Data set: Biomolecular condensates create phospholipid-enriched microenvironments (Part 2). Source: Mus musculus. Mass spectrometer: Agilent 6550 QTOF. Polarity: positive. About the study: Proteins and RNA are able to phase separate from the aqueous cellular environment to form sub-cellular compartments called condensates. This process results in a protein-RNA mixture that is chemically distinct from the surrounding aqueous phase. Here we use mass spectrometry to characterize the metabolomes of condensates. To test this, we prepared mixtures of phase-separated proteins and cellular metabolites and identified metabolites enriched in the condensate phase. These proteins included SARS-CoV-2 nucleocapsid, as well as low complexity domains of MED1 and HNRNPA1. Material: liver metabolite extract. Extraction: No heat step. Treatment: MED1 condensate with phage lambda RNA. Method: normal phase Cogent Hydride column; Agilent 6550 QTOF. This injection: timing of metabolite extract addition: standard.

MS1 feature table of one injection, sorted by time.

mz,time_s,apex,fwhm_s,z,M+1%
371.3,6,3.4e3,8,-,-
173.1,9,1.2e3,11,-,-
537.5,9,6.2e2,4,-,-
415.3,11,1.4e3,11,-,-
281.3,11,1.2e3,9,-,-
417.3,11,7.6e2,5,-,-
257.2,11,7.5e2,8,-,-
566.5,12,1.1e3,22,-,-
206.2,12,9.0e2,9,-,-
236.2,12,7.9e2,7,-,-
594.6,12,6.7e2,6,-,-
95.1,13,3.7e3,10,-,-
264.2,13,2.0e3,6,-,-
232.2,13,1.8e3,27,-,-
429.4,13,1.3e3,17,-,-
259.2,13,1.1e3,8,-,-
152.1,13,7.6e2,9,-,-
535.5,13,5.9e2,6,-,-
256.2,14,2.1e3,21,-,-
307.3,14,1.4e3,10,-,-
512.5,14,9.9e2,26,-,-
196.1,14,9.4e2,16,-,-
297.3,15,4.7e3,11,-,-
239.2,15,2.8e3,17,-,-
133.1,15,9.8e2,8,-,-
526.5,15,9.7e2,6,-,-
363.3,15,8.7e2,7,-,-
374.3,15,8.6e2,9,-,-
421.4,15,8.5e2,9,-,-
373.3,15,8.2e2,8,-,-
432.3,15,6.3e2,6,-,-
209.2,16,2.9e3,14,-,-
125.1,16,2.5e3,10,-,-
371.3,16,2.3e3,9,-,-
143.1,16,2.3e3,10,-,-
200.2,16,1.4e3,15,-,-
129.1,16,1.2e3,5,-,-
172.1,16,1.1e3,8,-,-
486.4,16,1.0e3,16,-,-
291.2,16,9.2e2,10,-,-
497.5,16,9.2e2,16,-,-
389.3,16,8.7e2,7,-,-
352.3,16,8.3e2,9,-,-
449.4,16,6.9e2,6,-,-
158.2,17,4.9e3,11,-,-
440.4,17,2.0e3,20,-,-
323.3,17,1.2e3,6,-,-
191.1,17,5.9e2,10,-,-
265.2,18,1.5e3,5,-,-
277.2,18,9.1e2,9,-,-
60.0,18,8.8e2,10,-,-
445.3,18,7.4e2,5,-,-
473.4,18,7.2e2,13,-,-
501.4,18,6.0e2,12,-,-
139.1,19,2.6e3,15,-,-
264.2,19,2.5e3,5,-,-
395.4,19,1.6e3,9,-,-
198.2,19,9.9e2,15,-,-
170.1,19,9.1e2,9,-,-
551.5,19,7.8e2,18,-,-
415.3,19,7.7e2,8,-,-
245.2,19,7.5e2,16,-,-
469.5,19,7.2e2,13,-,-
181.1,20,2.9e3,10,-,-
99.1,20,1.3e3,26,-,-
211.2,21,2.4e3,14,-,-
470.5,21,8.4e2,14,-,-
394.4,21,7.1e2,12,-,-
579.5,21,6.3e2,8,-,-
138.1,22,6.7e3,8,-,-
95.1,22,3.5e3,11,-,-
143.1,22,2.7e3,7,-,-
353.3,22,2.4e3,12,-,-
85.1,22,1.4e3,9,-,-
208.1,22,1.2e3,7,-,-
165.1,22,9.8e2,5,-,-
268.2,22,8.7e2,17,-,-
317.2,22,8.3e2,11,-,-
500.4,22,7.4e2,16,-,-
154.1,22,6.8e2,5,-,-
185.2,23,5.4e3,9,-,-
157.1,23,3.0e3,17,-,-
298.2,23,1.9e3,15,-,-
496.5,23,1.8e3,13,-,-
293.3,23,1.2e3,17,-,-
83.1,23,1.1e3,5,-,-
348.3,23,7.1e2,11,-,-
314.3,24,5.0e3,10,-,-
442.4,24,1.8e3,16,-,-
428.4,24,1.6e3,18,-,-
197.2,25,2.3e3,7,-,-
246.2,25,1.6e3,8,-,-
326.3,25,1.3e3,17,-,-
396.4,25,1.0e3,14,-,-
510.5,25,9.6e2,7,-,-
435.4,25,9.0e2,12,-,-
253.3,25,8.2e2,9,-,-
333.3,25,8.1e2,14,-,-
387.3,25,8.1e2,14,-,-
424.4,25,8.0e2,15,-,-
324.3,25,5.7e2,7,-,-
251.2,26,2.0e3,18,-,-
340.3,26,1.3e3,7,-,-
212.2,26,1.2e3,12,-,-
472.4,26,1.1e3,24,-,-
154.1,26,1.0e3,9,-,-
552.6,26,9.3e2,9,-,-
217.2,26,7.4e2,12,-,-
525.5,26,7.0e2,23,-,-
271.2,27,2.1e3,13,-,-
270.2,27,1.7e3,6,-,-
260.2,27,1.5e3,6,-,-
368.4,27,1.4e3,24,-,-
451.4,27,8.4e2,13,-,-
268.2,27,6.6e2,7,-,-
297.3,28,6.0e3,9,-,-
169.2,28,1.2e3,8,-,-
43.0,28,1.2e3,10,-,-
225.2,28,1.1e3,5,-,-
514.4,28,9.6e2,9,-,-
521.5,28,9.2e2,11,-,-
359.3,28,8.9e2,9,-,-
163.1,28,8.1e2,11,-,-
181.2,29,1.3e3,8,-,-
195.2,30,2.5e3,6,-,-
456.4,30,1.1e3,22,-,-
784.5,30,9.6e2,21,-,-
188.2,30,9.5e2,12,-,-
385.4,30,8.3e2,8,-,-
107.1,30,8.2e2,7,-,-
306.2,30,5.7e2,13,-,-
580.6,31,8.6e2,25,-,-
240.2,31,7.2e2,15,-,-
430.4,31,6.3e2,9,-,-
366.4,31,6.2e2,7,-,-
455.4,32,9.6e2,9,-,-
594.6,32,8.9e2,15,-,-
538.6,32,8.0e2,11,-,-
262.2,32,7.2e2,6,-,-
459.3,32,6.7e2,10,-,-
118.1,36,3.6e4,20,-,-
325.3,36,3.5e4,4,-,-
127.1,36,3.3e4,6,-,-
136.1,36,3.2e4,18,-,-
400.3,36,2.8e4,4,-,-
675.1,36,2.7e4,5,1,44
414.4,36,2.6e4,5,-,-
344.2,36,2.5e4,31,-,-
634.1,36,2.1e4,17,-,-
419.3,36,2.1e4,43,-,-
360.2,36,2.0e4,6,-,-
167.1,36,1.9e4,17,-,-
251.2,36,1.4e4,14,-,-
344.0,37,3.5e4,9,-,-
966.2,37,3.5e4,5,-,-
330.3,37,3.1e4,4,-,-
355.0,37,3.1e4,14,-,-
633.1,37,2.8e4,5,-,-
377.1,37,2.5e4,9,-,-
465.1,37,2.5e4,7,-,-
223.2,37,2.4e4,4,-,-
316.2,37,2.4e4,4,-,-
272.2,37,2.4e4,42,-,-
147.1,37,2.2e4,8,-,-
249.1,37,2.2e4,21,-,-
302.0,37,2.0e4,7,-,-
174.1,37,1.9e4,40,-,-
265.2,37,1.8e4,3,-,-
426.4,37,1.7e4,10,-,-
191.1,37,1.7e4,18,-,-
406.0,37,1.6e4,8,-,-
217.1,37,1.5e4,23,-,-
700.0,37,1.5e4,6,-,-
304.2,37,1.4e4,42,-,-
647.1,37,1.4e4,18,-,-
413.3,37,1.4e4,16,-,-
983.1,37,1.3e4,15,-,-
623.2,37,1.3e4,13,-,-
217.1,37,1.3e4,12,-,-
205.1,37,1.1e4,14,-,-
288.0,37,1.1e4,11,-,-
242.1,37,1.1e4,42,-,-
349.0,37,1.1e4,3,-,-
224.1,37,1.0e4,39,-,-
143.1,37,1.0e4,40,-,-
426.4,37,1.0e4,4,-,-
365.3,37,9.8e3,13,-,-
325.0,37,9.3e3,4,-,-
339.0,37,9.2e3,4,-,-
379.3,37,9.0e3,3,-,-
181.1,38,3.2e4,6,-,-
109.1,38,2.3e4,7,-,-
251.2,38,2.0e4,7,-,-
137.1,38,1.9e4,9,-,-
427.4,38,1.3e4,7,-,-
580.1,38,1.2e4,16,-,-
259.1,38,1.1e4,13,-,-
231.1,38,1.0e4,13,-,-
157.1,38,7.7e3,13,-,-
328.3,39,2.9e4,41,-,-
